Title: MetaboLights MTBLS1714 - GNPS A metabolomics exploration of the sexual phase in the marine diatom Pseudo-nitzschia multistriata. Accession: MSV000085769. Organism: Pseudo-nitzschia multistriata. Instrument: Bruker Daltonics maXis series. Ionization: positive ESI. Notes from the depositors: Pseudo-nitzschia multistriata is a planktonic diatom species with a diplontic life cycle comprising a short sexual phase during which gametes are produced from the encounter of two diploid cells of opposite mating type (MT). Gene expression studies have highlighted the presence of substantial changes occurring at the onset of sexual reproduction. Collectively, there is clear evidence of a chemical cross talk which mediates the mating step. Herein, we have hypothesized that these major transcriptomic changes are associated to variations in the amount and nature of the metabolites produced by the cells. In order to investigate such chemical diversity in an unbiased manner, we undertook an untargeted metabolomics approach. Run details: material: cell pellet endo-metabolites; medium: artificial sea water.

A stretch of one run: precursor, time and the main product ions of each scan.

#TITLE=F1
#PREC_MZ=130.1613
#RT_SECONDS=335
74.0965	0.17
130.1592	1.00

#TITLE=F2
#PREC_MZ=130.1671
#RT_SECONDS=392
57.0696	0.05
74.0966	1.00
75.0997	0.07
86.0964	0.05

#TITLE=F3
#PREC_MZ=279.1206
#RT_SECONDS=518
191.1050	0.16
219.0997	0.06
233.1148	0.05
279.1211	1.00

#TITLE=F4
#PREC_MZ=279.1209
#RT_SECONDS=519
191.1045	0.16
219.1004	0.05
233.1148	0.05
279.1204	1.00

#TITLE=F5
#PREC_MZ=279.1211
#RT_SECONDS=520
191.1050	0.13
233.1152	0.05
279.1214	1.00

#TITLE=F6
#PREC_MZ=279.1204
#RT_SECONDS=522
191.1053	0.14
233.1157	0.04
279.1214	1.00

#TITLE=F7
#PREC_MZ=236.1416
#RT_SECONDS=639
74.0607	0.04
96.0210	0.07
123.1171	0.10
136.0526	0.65
138.0499	0.18
142.1231	1.00
143.1263	0.07
180.0791	0.05
236.1422	0.45

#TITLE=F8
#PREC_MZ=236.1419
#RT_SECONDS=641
81.0698	0.05
85.0648	0.05
96.0208	0.05
123.1163	0.08
136.0526	0.55
138.0497	0.10
142.1228	1.00
236.1416	0.28

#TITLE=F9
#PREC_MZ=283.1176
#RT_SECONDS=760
65.0384	0.03
69.0334	0.05
83.0491	0.04
87.0437	0.02
91.0543	0.31
92.0577	0.04
93.0696	0.03
111.0439	0.03
119.0490	1.00
120.0524	0.11
129.0541	0.02
137.0591	0.02

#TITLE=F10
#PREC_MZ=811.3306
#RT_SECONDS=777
409.1629	1.00
410.1663	0.25
411.1684	0.04
425.1373	0.19
425.1571	0.31
426.1416	0.05
426.1601	0.09

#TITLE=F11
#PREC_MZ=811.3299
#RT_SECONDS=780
409.1630	1.00
410.1663	0.25
411.1692	0.03
425.1368	0.31
425.1564	0.35
426.1406	0.08
426.1596	0.09
427.1362	0.03

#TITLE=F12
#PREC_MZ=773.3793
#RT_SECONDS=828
71.0490	0.05
83.0491	0.09
175.0157	0.81
176.0194	0.05
227.0471	0.03
231.0786	0.03
275.0683	0.04
331.1311	0.78
332.1346	0.13
387.1938	1.00
388.1971	0.20
389.1994	0.03

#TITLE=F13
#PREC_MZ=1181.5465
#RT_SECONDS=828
409.1755	1.00
410.1790	0.21
411.1820	0.03
795.3612	0.12
796.3647	0.05

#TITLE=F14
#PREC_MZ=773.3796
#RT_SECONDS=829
71.0492	0.05
83.0492	0.07
101.0599	0.02
175.0158	0.83
176.0194	0.05
227.0470	0.03
231.0778	0.03
275.0684	0.03
331.1310	0.82
332.1345	0.13
333.1358	0.02
387.1939	1.00
388.1969	0.21
389.2000	0.03

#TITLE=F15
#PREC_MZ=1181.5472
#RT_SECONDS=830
409.1754	1.00
410.1787	0.21
411.1815	0.03
795.3605	0.12
796.3640	0.05

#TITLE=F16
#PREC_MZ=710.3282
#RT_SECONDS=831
81.0701	0.05
123.1166	0.04
155.0322	0.09
277.1411	0.21
278.1456	0.03
324.1423	1.00
325.1457	0.13
326.1483	0.02
409.1754	0.28
410.1802	0.06

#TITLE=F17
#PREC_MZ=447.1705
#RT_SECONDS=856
83.0492	0.18
91.0549	0.03
97.0050	0.03
119.0501	0.02
147.1166	0.03
175.0161	0.02
259.0136	0.05
335.0457	0.14
391.1079	1.00
392.1118	0.20
393.1130	0.03
447.1702	0.21

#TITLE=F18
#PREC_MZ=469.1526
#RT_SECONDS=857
469.1517	1.00

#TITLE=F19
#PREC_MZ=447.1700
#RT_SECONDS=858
83.0495	0.16
91.0544	0.04
97.0052	0.02
119.0495	0.03
175.0157	0.02
259.0139	0.05
335.0453	0.14
336.0486	0.03
391.1082	1.00
392.1119	0.18
393.1150	0.03
447.1713	0.20

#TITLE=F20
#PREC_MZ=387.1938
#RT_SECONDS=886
83.0495	0.03
102.0910	0.04
119.0493	0.03
153.0104	0.04
171.0212	0.09
209.0732	0.04
213.0678	0.08
227.0844	0.04
231.0785	0.04
287.1422	0.25
288.1452	0.04
331.1318	0.04
387.1946	1.00

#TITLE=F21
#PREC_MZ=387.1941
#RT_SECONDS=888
83.0491	0.06
145.1021	0.04
171.0216	0.09
213.0681	0.08
231.0797	0.04
287.1415	0.35
288.1444	0.05
387.1936	1.00

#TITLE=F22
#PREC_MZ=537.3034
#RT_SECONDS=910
91.0548	0.04
109.1013	0.04
119.0495	0.26
537.3033	1.00

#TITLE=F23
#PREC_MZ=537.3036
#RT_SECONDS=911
91.0540	0.03
109.1014	0.03
119.0490	0.21
444.3480	0.03
537.3035	1.00

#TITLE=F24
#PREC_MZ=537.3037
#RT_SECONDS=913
91.0544	0.06
119.0490	0.21
537.3033	1.00

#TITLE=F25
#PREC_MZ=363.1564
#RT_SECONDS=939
363.1566	1.00
363.2501	0.12

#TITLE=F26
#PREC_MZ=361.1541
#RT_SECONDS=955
102.0915	0.07
283.2635	0.11
340.3221	0.07
359.2679	0.05
361.1537	1.00

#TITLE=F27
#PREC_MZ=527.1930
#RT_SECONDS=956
89.0598	0.06
133.0856	0.05
471.1299	0.33
472.1340	0.04
527.1929	1.00

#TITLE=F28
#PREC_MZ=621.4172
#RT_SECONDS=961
621.4180	1.00

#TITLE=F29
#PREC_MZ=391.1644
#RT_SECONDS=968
335.1014	0.20
336.1060	0.04
391.1643	1.00

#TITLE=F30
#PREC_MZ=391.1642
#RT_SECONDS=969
279.0399	0.02
335.1019	0.24
336.1043	0.04
391.1644	1.00

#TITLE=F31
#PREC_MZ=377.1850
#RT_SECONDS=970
309.1223	0.32
310.1266	0.04
375.2497	0.03
377.1849	1.00

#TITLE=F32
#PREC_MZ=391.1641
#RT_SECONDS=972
207.0326	0.04
335.1018	0.20
336.1038	0.04
389.2663	0.04
391.1641	1.00

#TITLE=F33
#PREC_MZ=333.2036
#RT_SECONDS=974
333.2037	1.00
333.2391	0.14

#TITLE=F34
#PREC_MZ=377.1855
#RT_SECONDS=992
375.2495	0.06
377.1852	1.00

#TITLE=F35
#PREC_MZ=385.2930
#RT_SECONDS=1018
313.2349	0.02
385.2923	1.00

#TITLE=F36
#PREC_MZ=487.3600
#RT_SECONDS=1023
485.2884	0.05
485.7922	0.04
487.3598	1.00

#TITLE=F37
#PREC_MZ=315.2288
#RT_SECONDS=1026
299.1647	0.05
315.2292	1.00

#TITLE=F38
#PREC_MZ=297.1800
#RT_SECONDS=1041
74.0958	0.25
81.0699	0.28
297.1794	1.00

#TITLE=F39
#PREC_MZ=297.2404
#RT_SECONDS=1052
83.0851	0.02
95.0861	0.02
297.2405	1.00

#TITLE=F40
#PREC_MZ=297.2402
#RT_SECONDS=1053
95.0853	0.03
297.2401	1.00

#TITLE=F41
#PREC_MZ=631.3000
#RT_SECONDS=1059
361.1523	0.04
531.2120	0.06
532.2127	0.03
559.2063	0.05
561.2136	0.07
631.3004	1.00

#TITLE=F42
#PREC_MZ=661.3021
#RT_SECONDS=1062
83.0488	0.01
181.0261	0.03
263.0807	0.01
455.1358	0.02
561.2130	0.03
562.2161	0.01
605.2393	0.03
606.2439	0.01
659.2867	0.06
661.3019	1.00

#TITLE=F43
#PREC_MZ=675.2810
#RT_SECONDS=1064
83.0492	0.01
109.1014	0.02
149.0961	0.01
181.0261	0.02
409.1741	0.02
471.1309	0.01
675.2809	1.00

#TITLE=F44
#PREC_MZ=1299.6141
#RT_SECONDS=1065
455.1346	0.30
456.1386	0.06
605.2388	0.25
606.2422	0.08
633.3063	0.03
661.3011	1.00
662.3048	0.38
663.3073	0.08

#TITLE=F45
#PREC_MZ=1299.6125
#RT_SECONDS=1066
455.1355	0.29
456.1397	0.06
605.2393	0.26
606.2427	0.07
633.3068	0.03
661.3019	1.00
662.3052	0.35
663.3074	0.06

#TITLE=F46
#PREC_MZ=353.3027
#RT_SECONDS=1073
353.3025	1.00

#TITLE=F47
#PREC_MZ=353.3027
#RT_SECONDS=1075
353.3032	1.00

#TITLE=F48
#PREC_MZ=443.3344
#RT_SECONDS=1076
441.3537	0.04
443.3343	1.00

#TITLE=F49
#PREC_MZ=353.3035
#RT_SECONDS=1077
351.2871	0.04
353.3029	1.00

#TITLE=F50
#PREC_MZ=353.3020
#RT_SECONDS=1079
353.3025	1.00

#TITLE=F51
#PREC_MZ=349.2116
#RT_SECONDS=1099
123.0415	0.06
309.2763	0.07
349.2119	1.00

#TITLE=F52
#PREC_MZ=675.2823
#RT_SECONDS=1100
149.0960	0.02
349.2110	0.20
350.2142	0.05
673.3041	0.08
675.2818	1.00

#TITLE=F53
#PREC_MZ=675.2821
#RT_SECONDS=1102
349.2118	0.27
350.2140	0.06
673.3034	0.08
675.2819	1.00

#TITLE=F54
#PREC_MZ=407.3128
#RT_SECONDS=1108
405.2978	0.04
405.3328	0.12
407.3134	1.00

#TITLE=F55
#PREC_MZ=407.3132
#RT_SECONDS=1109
291.2310	0.02
405.2995	0.02
405.3341	0.10
407.3128	1.00

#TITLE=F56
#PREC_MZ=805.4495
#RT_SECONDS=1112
184.0732	0.16
489.2447	0.13
805.4482	1.00

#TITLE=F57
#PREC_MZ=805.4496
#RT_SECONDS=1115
805.4500	1.00

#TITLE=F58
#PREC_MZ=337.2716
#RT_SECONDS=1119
337.2350	0.45
337.2716	1.00

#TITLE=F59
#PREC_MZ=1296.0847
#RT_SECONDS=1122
659.2878	1.00
659.7899	0.03
660.2910	0.36
661.2935	0.08
977.4373	0.23
977.9391	0.27
978.4409	0.16
978.9426	0.07
979.4428	0.02

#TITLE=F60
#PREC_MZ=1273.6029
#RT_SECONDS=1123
147.1170	0.06
239.0468	0.09
295.1099	0.03
337.0238	0.56
338.0273	0.07
393.0864	0.40
394.0900	0.07
469.1176	0.15
470.1210	0.04
525.1801	0.41
526.1833	0.11
581.2426	0.47
582.2458	0.15
583.2483	0.03
637.3051	1.00
638.3083	0.43
639.3115	0.09
1273.6021	0.14

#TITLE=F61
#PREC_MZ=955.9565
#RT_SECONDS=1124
83.0493	0.09
141.0703	0.02
147.1171	0.11
163.0157	0.05
175.0158	0.04
227.0471	0.04
239.0470	0.07
337.0241	0.47
338.0275	0.06
393.0865	0.12
469.1181	0.05
525.1802	0.07
581.2426	0.33
582.2458	0.10
583.2488	0.02
637.3050	1.00
638.3085	0.38
639.3115	0.09

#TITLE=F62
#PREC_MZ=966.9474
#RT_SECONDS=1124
83.0492	0.08
147.1169	0.10
163.0152	0.04
175.0160	0.04
239.0472	0.05
337.0238	0.40
338.0270	0.05
393.0862	0.12
469.1187	0.05
525.1802	0.07
581.2427	0.28
582.2463	0.10
637.3052	0.82
638.3083	0.33
639.3118	0.07
659.2870	1.00
660.2908	0.39
661.2937	0.08

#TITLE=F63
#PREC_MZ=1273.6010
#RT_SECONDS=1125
147.1171	0.07
239.0471	0.10
295.1098	0.04
337.0240	0.63
338.0273	0.07
393.0866	0.45
394.0898	0.07
469.1177	0.16
470.1212	0.04
525.1802	0.45
526.1836	0.13
581.2427	0.52
582.2462	0.17
583.2487	0.03
637.3055	1.00
638.3087	0.45
639.3118	0.09
1273.6025	0.15

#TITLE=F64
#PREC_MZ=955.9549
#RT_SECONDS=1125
83.0493	0.10
141.0701	0.02
147.1169	0.11
163.0157	0.05
175.0156	0.05
227.0470	0.05
239.0471	0.07
337.0240	0.50
338.0276	0.07
393.0865	0.13
394.0898	0.02
469.1178	0.05
525.1805	0.07
581.2427	0.35
582.2462	0.11
637.3052	1.00
638.3087	0.36
639.3116	0.08

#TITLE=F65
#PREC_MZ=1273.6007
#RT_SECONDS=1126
83.0492	0.03
147.1169	0.06
239.0470	0.09
295.1096	0.03
337.0238	0.53
338.0272	0.07
393.0865	0.38
394.0899	0.06
469.1175	0.14
470.1209	0.03
525.1801	0.38
526.1837	0.10
581.2425	0.44
582.2457	0.14
637.3047	1.00
638.3080	0.39
639.3113	0.08
1273.6014	0.13

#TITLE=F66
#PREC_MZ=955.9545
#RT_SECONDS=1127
83.0491	0.09
141.0700	0.02
147.1170	0.12
163.0156	0.05
169.0762	0.02
175.0157	0.04
227.0467	0.05
239.0468	0.06
337.0239	0.47
338.0271	0.06
393.0861	0.12
469.1176	0.05
525.1796	0.07
581.2426	0.33
582.2460	0.11
637.3050	1.00
638.3083	0.36
639.3118	0.09

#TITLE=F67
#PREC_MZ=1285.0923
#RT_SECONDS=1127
239.0473	0.06
337.0239	0.35
393.0864	0.28
394.0897	0.05
469.1174	0.10
525.1801	0.33
526.1833	0.09
581.2427	0.46
582.2463	0.14
637.3054	0.74
638.3090	0.28
639.3116	0.07
659.2872	1.00
660.2908	0.38
661.2939	0.08
1273.6029	0.17
1274.6052	0.13
1275.6097	0.05

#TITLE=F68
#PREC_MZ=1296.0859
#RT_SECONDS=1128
659.2872	1.00
659.7889	0.03
660.2906	0.36
661.2941	0.08
977.4370	0.23
977.9385	0.26
978.4399	0.15
978.9409	0.06
979.4428	0.02

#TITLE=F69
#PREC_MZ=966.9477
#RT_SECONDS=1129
83.0493	0.07
147.1170	0.09
163.0167	0.04
227.0476	0.04
239.0472	0.04
337.0242	0.34
338.0276	0.04
393.0871	0.10
525.1803	0.05
581.2432	0.27
582.2465	0.08
637.3055	0.78
638.3087	0.30
639.3128	0.06
643.2920	0.05
659.2875	1.00
660.2908	0.38
661.2944	0.08

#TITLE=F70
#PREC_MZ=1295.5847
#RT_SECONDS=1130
659.2877	1.00
659.7895	0.04
660.2911	0.36
661.2942	0.09
977.4374	0.17
977.9390	0.21
978.4400	0.13
978.9430	0.05
1295.5856	0.17

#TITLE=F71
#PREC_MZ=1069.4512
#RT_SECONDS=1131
90.9773	0.04
226.9522	0.04
433.1535	1.00
434.1571	0.21
435.1591	0.04
659.2863	0.47
660.2903	0.16

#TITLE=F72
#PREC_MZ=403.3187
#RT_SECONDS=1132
401.3046	0.05
403.3180	1.00

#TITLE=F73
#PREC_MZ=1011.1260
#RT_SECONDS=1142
681.4116	1.00
681.9138	0.06
682.4148	0.47
683.4183	0.11
684.4209	0.02

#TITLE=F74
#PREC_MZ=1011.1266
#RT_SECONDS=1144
681.4117	1.00
681.9131	0.07
682.4150	0.48
683.4181	0.11
